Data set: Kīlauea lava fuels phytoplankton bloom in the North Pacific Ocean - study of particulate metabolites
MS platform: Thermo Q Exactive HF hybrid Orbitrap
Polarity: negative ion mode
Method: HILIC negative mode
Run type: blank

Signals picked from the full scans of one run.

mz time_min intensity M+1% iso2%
235.9538 9.15 1.1e5 - -
118.9653 9.15 6.5e4 - -
98.0236 9.15 6.3e4 - -
121.0990 9.16 3.1e5 - -
156.9429 9.16 2.3e5 - -
174.9542 9.16 2.3e5 - -
562.8750 9.16 1.4e5 - -
310.9026 9.16 1.1e5 - -
96.9838 9.16 1.1e5 - -
215.0559 9.16 6.3e4 - -
227.2016 9.16 6.1e4 - -
116.9335 9.18 2.7e5 - -
233.9243 9.18 7.6e4 - -
146.0240 9.18 6.5e4 - -
99.9247 9.19 1.0e5 - -
215.0681 9.19 7.1e4 - -
88.0029 9.19 6.7e4 - -
330.9045 9.19 6.0e4 - -
83.0239 9.21 2.6e5 - -
132.0557 9.21 2.1e5 - -
128.0343 9.21 1.5e5 - -
102.9877 9.21 8.7e4 - -
60.9741 9.21 8.3e4 - -
105.9349 9.22 2.3e5 - -
60.9789 9.22 1.0e5 - -
174.9616 9.22 7.1e4 - -
212.9378 9.22 6.7e4 - -
428.8381 9.22 5.7e4 - -
117.9277 9.24 1.9e5 - -
135.0290 9.24 1.9e5 - -
195.9055 9.24 1.5e5 - -
292.8921 9.24 1.3e5 - -
61.0094 9.24 1.2e5 - -
107.9332 9.24 1.0e5 - -
75.9934 9.24 8.5e4 - -
250.1452 9.24 6.7e4 - -
228.0702 9.24 6.2e4 - -
137.9858 9.26 1.2e5 - -
155.9462 9.27 2.2e5 - -
150.9374 9.27 2.0e5 - -
